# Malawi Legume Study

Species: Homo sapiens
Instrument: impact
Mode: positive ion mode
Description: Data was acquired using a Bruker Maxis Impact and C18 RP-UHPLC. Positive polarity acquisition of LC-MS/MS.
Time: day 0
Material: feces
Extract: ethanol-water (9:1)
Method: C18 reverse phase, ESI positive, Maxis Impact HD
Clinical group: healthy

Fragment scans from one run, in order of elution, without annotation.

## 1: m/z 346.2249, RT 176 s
HIGH (>30%): [203.1320,346.2261]
MID (10-30%): [85.0267,143.0707,158.1224,241.0197,307.1417,316.9717,328.1208]
LOW (<10%): [150.0613,237.0253,264.0363,269.1275,270.9474]

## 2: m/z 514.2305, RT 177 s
HIGH (>30%): [260.1295,392.1726,514.2346]
MID (10-30%): [184.0890,259.1170,261.1250,299.1282,382.1986,393.1533]
LOW (<10%): [94.1330,121.0931,162.0553,303.1413,478.1515]

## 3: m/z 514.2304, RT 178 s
HIGH (>30%): [260.1259,514.2280]
MID (10-30%): [259.1240,261.1308,392.1642,393.1704]
LOW (<10%): [136.0809,213.1241,252.1465,382.1953,433.6618,448.4017,478.1587,489.8623]

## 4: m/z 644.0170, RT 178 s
HIGH (>30%): [644.0101]
MID (10-30%): [158.9212,180.0984,188.0756,284.0216,314.9983,329.1603,335.1361,368.8539,446.9906,521.5386,542.4964,598.2325,622.4510]

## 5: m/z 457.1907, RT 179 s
HIGH (>30%): [332.0962]
MID (10-30%): [134.0146,164.0726,166.0919,172.0846,229.1506,239.1007,284.1039,297.0629,314.0901,333.1032,348.1216]
LOW (<10%): [140.0693,268.1512]

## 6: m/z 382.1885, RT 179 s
HIGH (>30%): [260.1250,261.1324,382.1869]
MID (10-30%): [136.0778,201.1092,314.2084,331.2162]
LOW (<10%): [199.0802,201.0791,215.1283,222.0978,223.0511,303.1814,318.9468]

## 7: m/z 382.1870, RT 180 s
HIGH (>30%): [260.1265,261.1313,382.1890]
MID (10-30%): [198.1079]
LOW (<10%): [155.9800,171.0927,186.0984,216.0522,224.0697,276.9939,281.1655,282.0819,302.9370,331.2131]

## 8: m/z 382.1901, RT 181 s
HIGH (>30%): [260.1260]
MID (10-30%): [105.0719,211.1487,261.1335,283.1407,304.1396,338.9378,365.9889,366.9055]
LOW (<10%): [110.0713,184.1503,221.1030,357.4275,364.2247]

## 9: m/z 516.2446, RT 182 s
HIGH (>30%): [260.1287,261.1301,392.1678,516.2466]
MID (10-30%): [259.1144,262.1225,263.1430,384.2154,393.1740]
LOW (<10%): [86.0966,136.0780,252.0028,346.9376,411.8639]

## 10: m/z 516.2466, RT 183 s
HIGH (>30%): [260.1264,392.1697,516.2463]
MID (10-30%): [259.1204,261.1285,384.1992]
LOW (<10%): [166.1584,187.0902,193.0986,201.1197,385.2121,455.5521,506.5859,514.2404]

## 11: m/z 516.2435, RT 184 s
HIGH (>30%): [260.1259,516.2410]
MID (10-30%): [122.0739,128.1110,140.0712,259.1229,392.1743]
LOW (<10%): [213.1039,322.7137,398.2326,422.9084,433.0003,481.1729,495.7444]

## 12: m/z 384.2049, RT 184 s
HIGH (>30%): [260.1257,384.2054]
MID (10-30%): [120.0811,261.1344]
LOW (<10%): [88.0104,89.0625,148.0765,183.9829,202.1795,218.0580,223.1461,259.1152,329.1944,354.9220]

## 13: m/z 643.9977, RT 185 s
HIGH (>30%): [252.9433,309.1104,344.1698,345.1872,351.0571,396.9899,426.8636,458.9223,496.9714,538.5511,540.5255,562.1767,631.8137,642.2623]

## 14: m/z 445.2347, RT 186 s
HIGH (>30%): [137.0598,250.1461,267.1724,445.2293]
MID (10-30%): [250.0719,251.1546,253.0434,263.0629,268.0605,269.1460,329.1725,344.9492,401.2053]
LOW (<10%): [390.2142]

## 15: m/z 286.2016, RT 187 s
HIGH (>30%): [85.0259,286.2050]
MID (10-30%): [97.1012,125.1014,126.0564,135.0119,189.0032,215.0259,267.0006]
LOW (<10%): [112.9911,208.9998,215.0769,227.1334,253.0201]

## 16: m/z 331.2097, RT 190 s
HIGH (>30%): [331.2119]
MID (10-30%): [149.0602,227.0211,250.8274,271.1230,321.0334,329.2007]
LOW (<10%): [177.0871,181.8134,207.0441,213.9874,261.8877,308.1252,329.1087]

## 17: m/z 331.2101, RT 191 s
HIGH (>30%): [331.2106]
MID (10-30%): [135.0786,149.0605,177.1231,275.2876,329.1841]
LOW (<10%): [131.0034,174.0434,192.9956,207.0179,212.0448,239.0838,242.0299,283.1069]

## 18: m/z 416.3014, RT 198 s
HIGH (>30%): [416.3037]
MID (10-30%): [183.1494,224.9403,359.0955,391.0865]
LOW (<10%): [162.0192,288.0817,299.0744,307.1891,327.1457,330.0960,345.0360,372.9600,414.3014]

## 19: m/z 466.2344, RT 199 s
HIGH (>30%): [344.1736,466.2343]
MID (10-30%): [285.1581,343.1694,345.1756]
LOW (<10%): [154.8206,197.1102,211.1274,225.0935,225.1358,270.1441,271.1488,286.1619,381.2021]

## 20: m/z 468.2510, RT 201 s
HIGH (>30%): [344.1736,466.2345,468.2482]
MID (10-30%): [211.1243,285.1608,343.1660,345.1770]
LOW (<10%): [180.1040,225.1364,269.1317,270.1343,271.1417,283.1423,286.1601]

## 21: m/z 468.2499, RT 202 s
HIGH (>30%): [344.1725,468.2492]
MID (10-30%): [285.1607,343.1622,345.1755,466.2341]
LOW (<10%): [210.1146,211.1251,212.1285,225.1397,269.1299,270.1364,271.1452,285.1242]

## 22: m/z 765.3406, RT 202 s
HIGH (>30%): [519.1948,520.2010]
MID (10-30%): [127.0319,331.2083,343.1653,464.2146,562.5986,591.1816,592.8611,598.2334,640.2483,642.6718,702.0497,763.3281]

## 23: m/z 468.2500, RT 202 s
HIGH (>30%): [344.1733,345.1779,466.2358,468.2490]
MID (10-30%): [212.1324,285.1616,286.1632,343.1662]
LOW (<10%): [86.0948,211.1243,225.1342,270.1326,271.1388,346.1762]

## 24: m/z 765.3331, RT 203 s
HIGH (>30%): [519.1975,520.1993]
MID (10-30%): [501.1899,521.2084,763.3428,765.3324]
LOW (<10%): [166.0883,343.1646,444.5138,506.2010,519.1442,520.1549,641.2562,763.3005]

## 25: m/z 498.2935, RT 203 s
HIGH (>30%): [101.0736,271.1686,339.1657,452.2481]
MID (10-30%): [120.0798,129.0662,160.1322,197.1338,211.1115,270.1812,317.0161,340.1699,496.2230,498.2964]

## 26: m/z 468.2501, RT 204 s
HIGH (>30%): [285.1611,344.1726,345.1771,468.2516]
MID (10-30%): [211.1227,225.1395,270.1317,286.1665,343.1696,466.2381]
LOW (<10%): [212.1210,271.1449,407.0136,461.8138]

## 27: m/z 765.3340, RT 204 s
HIGH (>30%): [519.1974,765.3335]
MID (10-30%): [520.2012,763.3160]
LOW (<10%): [343.1667,385.1802,449.5218,521.2139,640.2491,641.2505,642.2575,643.2678,644.2837,763.2551]

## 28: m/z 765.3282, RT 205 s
HIGH (>30%): [519.1971,765.3351]
MID (10-30%): [343.1645,520.1988,763.3134]
LOW (<10%): [164.0701,385.1811,501.1834,521.1969,641.2563,642.2530,643.2840,743.7150,750.3553]

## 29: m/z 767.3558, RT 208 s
HIGH (>30%): [343.1701,519.1990,520.2053,765.3337,767.3469]
MID (10-30%): [136.0815,299.1476,345.1751,529.0963,552.5317,558.0818,591.3145,641.4659,743.5142]

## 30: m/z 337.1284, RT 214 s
HIGH (>30%): [83.0540,124.0742,140.9946,203.1005,223.9968,261.0696,276.1537,285.0964,285.1617,300.2169,312.9203,322.0954,323.0578,324.1476]

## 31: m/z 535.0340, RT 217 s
HIGH (>30%): [188.0728,302.9900,303.9897,348.9756,535.0327]
MID (10-30%): [183.9524,201.9633,301.9840,319.9944,349.9821,417.4595,533.0346]
LOW (<10%): [293.9584,320.9960]

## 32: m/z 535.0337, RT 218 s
HIGH (>30%): [302.9900,535.0364]
MID (10-30%): [188.0730,348.9735]
LOW (<10%): [183.9529,201.9658,249.9631,278.9894,293.9594,301.9812,303.9969,304.9881,319.9937,347.9660]

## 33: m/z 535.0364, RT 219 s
HIGH (>30%): [302.9899,535.0343]
MID (10-30%): [188.0748,303.9892,348.9720,349.9817]
LOW (<10%): [142.0695,183.9566,201.9610,209.9850,295.9513,301.9779,486.1375,533.2491]

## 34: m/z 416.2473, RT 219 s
HIGH (>30%): [416.2487]
MID (10-30%): [85.0283,177.1315]
LOW (<10%): [77.0508,111.0276,129.0695,141.0658,149.0927,159.0548,177.0747,183.0897,202.0944,303.8784,340.1952]

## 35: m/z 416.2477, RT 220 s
HIGH (>30%): [416.2491]
MID (10-30%): [85.0277]
LOW (<10%): [116.0594,123.0664,185.1296,194.0697,207.0195,215.0560,290.1041,305.1729,313.1342,332.9279,337.2102,339.1709]

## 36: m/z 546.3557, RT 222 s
HIGH (>30%): [546.3525]
MID (10-30%): [334.9683,337.2481,482.0243,485.7115,528.2941]
LOW (<10%): [122.0298,218.9065,304.2218,337.1060,401.1122,465.0241,492.3207,502.1468]

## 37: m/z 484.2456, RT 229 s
HIGH (>30%): [331.1708,359.1610]
MID (10-30%): [342.1522,360.1614,457.7111,482.2357,484.2510]
LOW (<10%): [138.0959,166.0871,224.0331,301.1615,334.7568,428.9190,475.9310]

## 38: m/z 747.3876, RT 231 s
HIGH (>30%): [355.2640,373.2751]
MID (10-30%): [356.2693,374.2773,391.2836,393.2997,586.2655]
LOW (<10%): [199.1460,249.1680,252.0503,357.2433,585.3327,587.0679,714.0959]

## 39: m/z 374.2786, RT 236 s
HIGH (>30%): [355.2652]
MID (10-30%): [356.2656]
LOW (<10%): [133.1022,145.1005,147.1186,159.1176,173.1326,213.1649,241.1950,247.1695,259.1691,313.2181,337.2535,374.2796]

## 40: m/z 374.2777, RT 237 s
HIGH (>30%): [355.2651]
MID (10-30%): [159.1150,356.2664]
LOW (<10%): [121.1020,133.0975,145.1004,173.1285,199.1488,254.2041,319.2422,337.2529,338.2492,354.0608,374.2754]

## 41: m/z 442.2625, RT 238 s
HIGH (>30%): [442.2606]
MID (10-30%): [295.9819,330.1552,438.1065]
LOW (<10%): [127.0428,133.0987,145.0930,206.9276,269.1404,332.1889,334.9552,365.1843,399.6785,410.0462]

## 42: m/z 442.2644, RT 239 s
HIGH (>30%): [442.2622]
MID (10-30%): [85.0261,144.1005,192.1033,214.2534,275.1470,324.1409,346.1158]
LOW (<10%): [93.0561,174.1306,181.0903,242.1112,293.1242,374.9632]

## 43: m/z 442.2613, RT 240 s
HIGH (>30%): [442.2639]
MID (10-30%): [172.0889,277.0841]
LOW (<10%): [84.0903,91.0565,93.0671,121.1044,126.0232,246.1276,343.0563,364.7018,369.2481,383.0533,440.2792]

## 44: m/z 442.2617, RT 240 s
HIGH (>30%): [442.2610]
MID (10-30%): [103.0388,144.1050,306.1194]
LOW (<10%): [81.0703,85.0289,105.0716,107.0815,147.1197,189.1200,210.8971,301.1108,338.0977,408.8900]

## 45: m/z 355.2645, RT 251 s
HIGH (>30%): [91.0524,95.0865,119.0856,145.0990,157.1030,174.0744,199.1490,201.1444,207.1464,223.0121,227.1849,278.1812,279.0622,322.1226]

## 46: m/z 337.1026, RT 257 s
HIGH (>30%): [337.1064]
LOW (<10%): [81.0311,144.1073,150.9745,158.0251,179.8569,190.1036,193.2325,234.0090,240.0575,253.0284,254.0688,264.9017,288.9308]

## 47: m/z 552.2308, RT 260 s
HIGH (>30%): [529.2143,530.2160]
MID (10-30%): [395.2270,413.2376,431.2512,493.1898,511.2032,531.2159]
LOW (<10%): [414.2340,494.1898,495.2070,512.2075,513.1895,529.1500]

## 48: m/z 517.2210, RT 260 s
HIGH (>30%): [142.9385,517.2224]
MID (10-30%): [244.9605,392.7874,472.1805,507.5331,514.2939]
LOW (<10%): [162.1129,222.0829,382.2087,388.7256,427.2347,458.3300,515.3267]

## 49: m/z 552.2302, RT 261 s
HIGH (>30%): [413.2383,511.2065,529.2178]
MID (10-30%): [395.2282,414.2401,431.2488,493.1945,494.1968,530.2201,531.2178]
LOW (<10%): [396.2352,449.2567,512.2103,547.2232]

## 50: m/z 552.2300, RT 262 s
HIGH (>30%): [413.2370,529.2135]
MID (10-30%): [395.2293,414.2396,493.1936,511.2066,530.2162]
LOW (<10%): [201.1665,431.2476,432.2522,449.2685,494.2091,512.2039,531.2164]

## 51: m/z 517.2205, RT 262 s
HIGH (>30%): [142.9398,517.2220]
MID (10-30%): [160.9447]
LOW (<10%): [86.0950,125.0983,137.0165,143.9293,144.9356,162.1194,344.0877,381.0382,433.7358,454.7366,515.1992]

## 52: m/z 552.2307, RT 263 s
HIGH (>30%): [413.2377,529.2138]
MID (10-30%): [395.2265,431.2449,493.1949,511.2061,530.2181]
LOW (<10%): [396.2259,414.2400,432.2496,449.2569,494.1997,512.2004,531.2136]

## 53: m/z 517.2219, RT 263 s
HIGH (>30%): [142.9383,517.2225]
MID (10-30%): [162.1109]
LOW (<10%): [120.0812,160.9520,297.2686,339.1656,344.0531,366.0891,400.0958,426.1071,430.7422,443.2094,471.1758]

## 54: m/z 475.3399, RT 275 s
HIGH (>30%): [475.3366]
MID (10-30%): [261.9785,294.2711,298.0658,352.0777,355.2479,357.2697,358.2812,359.1004,404.1868,428.7652,431.2712,458.4380,472.3300]

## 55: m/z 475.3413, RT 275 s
HIGH (>30%): [475.3377]
MID (10-30%): [352.1452,403.0142]
LOW (<10%): [161.1283,213.9906,228.9584,234.1160,321.2424,334.0440,334.7255,336.9457,344.4083,367.3232,440.0499]

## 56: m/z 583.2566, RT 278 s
HIGH (>30%): [297.1251,583.2646]
MID (10-30%): [180.1029,253.1431,254.1362,303.1670,343.1652,366.1326,389.1688,403.1891,410.0129,413.3879,433.1443,462.2000]

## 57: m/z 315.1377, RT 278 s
HIGH (>30%): [149.0604,180.1029,240.0562,301.1549]
MID (10-30%): [84.9613,124.0738,168.0125,191.9730,196.0661,204.0354,222.0469,259.1757,299.1598,303.1724]

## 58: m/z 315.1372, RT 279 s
HIGH (>30%): [149.0600,180.0999,222.0491,240.0554,301.1548,303.1719]
MID (10-30%): [124.0772,134.0939,181.0853,181.1083,196.0668,214.0800,258.0703,303.1411]

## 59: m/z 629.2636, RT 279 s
HIGH (>30%): [365.1375,400.1297,629.2650]
MID (10-30%): [180.0994,240.0562,301.1587,303.1699,327.1059,329.1253,347.1341,363.1202,401.1400,506.2000,627.2414]

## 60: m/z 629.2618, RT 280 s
HIGH (>30%): [347.1309,400.1384,629.2638]
MID (10-30%): [180.1025,240.0530,327.1007,329.1184,345.1146,346.1190,365.1411,399.1232,506.2113,508.2166,627.2575]

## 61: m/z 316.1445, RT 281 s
HIGH (>30%): [149.0603,180.1042]
MID (10-30%): [150.0585,196.0634,222.0478,229.9815,258.0673,301.1541,303.1711]
LOW (<10%): [119.0498,240.0536,246.1598,260.9902,284.1150]

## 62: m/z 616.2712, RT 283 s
HIGH (>30%): [413.2380,431.2506,511.2011,512.2122]
MID (10-30%): [190.9560,213.9690,247.9323,269.9437,395.2255,413.9827,414.2363,493.1932,529.2064,552.2299]

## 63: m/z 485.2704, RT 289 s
HIGH (>30%): [162.1138]
MID (10-30%): [163.1130,240.1269,424.1838,426.2049,441.4471,446.8916,483.2501,485.2770]
LOW (<10%): [127.0427,301.0944,315.1684,333.9868,341.0715]

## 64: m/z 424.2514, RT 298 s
HIGH (>30%): [424.2552]
MID (10-30%): [180.1109,206.0550,212.0841,230.1585,303.1686,304.1751,355.2102,417.3121]
LOW (<10%): [144.1023,229.9973,291.2185,376.0002,393.1517]

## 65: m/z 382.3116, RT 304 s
HIGH (>30%): [109.1018,135.0877,147.0984,189.1640,202.0634,258.9457,281.2174,300.9132,305.8723,331.2148,360.0322,360.8647,378.7722,380.2788]

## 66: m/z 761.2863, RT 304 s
HIGH (>30%): [299.1396,475.1721]
MID (10-30%): [118.0056,287.1396,298.1342,300.1448,437.1955,460.1877,476.1551,727.5290]
LOW (<10%): [443.7072,657.4554,666.3350,712.7662]

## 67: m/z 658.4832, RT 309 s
HIGH (>30%): [117.0914,175.1345]
MID (10-30%): [207.0279,233.1758,291.2172,467.5550,591.2822,635.2327,656.3920]
LOW (<10%): [159.1423,258.2783,398.1083,501.1074,622.0174]

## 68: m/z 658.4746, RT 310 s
HIGH (>30%): [117.0908,175.1327,233.1775,357.2771,449.2560]
MID (10-30%): [83.0863,409.1850,413.2339,431.2331,451.2552,541.2047,560.6520,577.2685,579.1691]

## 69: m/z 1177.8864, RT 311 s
HIGH (>30%): [357.2793,785.5941]
MID (10-30%): [358.2849,375.2912,786.6003]
LOW (<10%): [247.1724,339.2672,359.2861,376.2963,393.2982,749.5737,750.5823,787.6047]

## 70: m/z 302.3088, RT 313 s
HIGH (>30%): [302.3063]
MID (10-30%): [277.0276,284.2938,297.1346]
LOW (<10%): [112.0497,135.1162,136.9931,204.8622,209.0787,212.9155,249.9809,273.0274,273.1678,278.1192]

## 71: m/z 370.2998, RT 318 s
HIGH (>30%): [85.0324,116.0128,137.0855,153.0537,200.0437,201.0460,207.2185,246.9194,246.9733,268.2395,297.9821,299.1298,330.0234,368.2913]

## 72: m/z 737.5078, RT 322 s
HIGH (>30%): [184.0729,737.5034]
MID (10-30%): [446.7494,705.2444,734.5762]
LOW (<10%): [172.9670,200.9111,244.1607,262.9324,283.0630,306.9867,312.9036,325.1288,492.2413]

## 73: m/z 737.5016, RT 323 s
HIGH (>30%): [737.5043]
LOW (<10%): [159.2050,184.0715,261.0589,268.8835,270.9992,304.1466,325.1186,376.7887,389.2464,551.6588,554.5826,586.8563,641.2216]

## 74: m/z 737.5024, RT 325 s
HIGH (>30%): [737.5031]
LOW (<10%): [120.0833,125.0009,184.0717,268.9576,280.9821,293.2301,342.0215,425.2158,438.1504,708.3090,734.4568,735.5683,735.6747]

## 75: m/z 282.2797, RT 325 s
HIGH (>30%): [282.2806]
MID (10-30%): [252.2688]
LOW (<10%): [117.0720,127.1554,129.0950,137.0502,147.1143,189.0098,211.0419,219.0653,223.2449,252.1279,265.2544,279.1263]

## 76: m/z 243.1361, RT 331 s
HIGH (>30%): [243.1359]
MID (10-30%): [201.7801,233.9414]
LOW (<10%): [107.0865,127.0335,132.9851,165.1626,173.1331,198.9969,202.0112,206.0492,214.7505,225.8794,231.0325]

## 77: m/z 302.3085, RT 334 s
HIGH (>30%): [282.2796,283.2860]
MID (10-30%): [95.0852,245.1576,252.2665,266.2853,284.2910]
LOW (<10%): [81.0656,180.0982,238.2621,247.7627,250.8620,298.9624,300.2896]

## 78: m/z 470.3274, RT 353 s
HIGH (>30%): [470.3322]
MID (10-30%): [75.0446,79.0576,81.0718,97.0261,117.9829,131.0905,186.1308,224.2433,225.1661,259.9446,324.0694,449.9843,468.3015]

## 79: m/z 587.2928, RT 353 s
HIGH (>30%): [180.1031,299.1349,301.1525]
MID (10-30%): [242.2960,299.2082,300.1406,302.1572,304.0090,318.0736,404.2007,463.2133,464.2147]
LOW (<10%): [138.1422,406.2296]

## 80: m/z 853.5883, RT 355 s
HIGH (>30%): [853.5819]
LOW (<10%): [142.9383,175.0398,179.0299,184.0757,235.1172,276.9783,422.1543,447.2720,564.9862,792.8403,821.9947,850.6008,851.1629]

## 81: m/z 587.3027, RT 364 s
HIGH (>30%): [299.1390,301.1558]
MID (10-30%): [242.2830,259.1492,273.1647,284.1146,300.1362,303.1715,343.1747,464.2181]
LOW (<10%): [177.0353,298.1284,339.1312,518.3217]

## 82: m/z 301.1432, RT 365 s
HIGH (>30%): [301.1443]
MID (10-30%): [299.1989]
LOW (<10%): [147.1119,180.1057,188.8876,256.1746,260.0554,260.1594,276.1514,281.2290,285.1183,293.1676,299.1023,299.3608]

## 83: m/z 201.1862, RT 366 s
HIGH (>30%): [201.1870]
MID (10-30%): [89.0616,101.0579,103.0777]
LOW (<10%): [126.0979,132.9705,134.0123,139.1180,145.1188,155.9759,156.9833,158.9755,168.1006,183.1841]

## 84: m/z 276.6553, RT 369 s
HIGH (>30%): [95.0957,112.9947,149.0232,229.9968,240.2542,253.0179,267.7636]
MID (10-30%): [148.0967,168.0726,171.1152,190.0893,221.1098,248.9470,269.7579]

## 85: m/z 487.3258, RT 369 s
HIGH (>30%): [487.3292]
MID (10-30%): [277.1464,401.2603]
LOW (<10%): [86.0958,154.9273,162.1096,313.2761,319.2318,383.2400,399.2195,433.1435,478.2044,484.2875,485.2283]

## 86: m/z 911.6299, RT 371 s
HIGH (>30%): [911.6240]
MID (10-30%): [104.1033,184.0731,321.2263,518.3337,561.1948]
LOW (<10%): [249.0715,391.3011,398.8839,410.8350,698.3578,816.8507,893.3643,908.0294]

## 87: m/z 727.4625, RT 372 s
HIGH (>30%): [727.4636]
MID (10-30%): [577.8665]
LOW (<10%): [105.0945,223.1042,246.0235,247.0175,297.1725,413.0662,482.2664,483.1107,649.2726,667.3169,705.6317,725.5092]

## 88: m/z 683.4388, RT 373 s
HIGH (>30%): [683.4361]
MID (10-30%): [597.3251,638.5840]
LOW (<10%): [213.1071,243.1111,334.9947,353.0084,353.9549,375.0250,525.2756,557.3091,559.0221,635.6898,678.8622]

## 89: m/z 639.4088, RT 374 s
HIGH (>30%): [639.4082]
MID (10-30%): [553.2985]
LOW (<10%): [104.1116,136.9347,158.9284,184.1048,207.2181,207.9494,215.0826,221.0511,371.0924,554.3057,635.9902,637.7042]

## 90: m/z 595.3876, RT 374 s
HIGH (>30%): [595.3843]
LOW (<10%): [200.1023,204.0318,226.0893,230.1076,265.0151,278.9678,303.1587,316.0047,339.2883,416.9859,509.2713,541.3348,592.3730]

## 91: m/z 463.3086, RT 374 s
HIGH (>30%): [463.3067]
MID (10-30%): [298.1392,343.8285,432.2037]
LOW (<10%): [104.1046,124.0773,192.0980,199.1020,271.1984,343.1571,383.2176,395.9821,439.2368,449.1965]
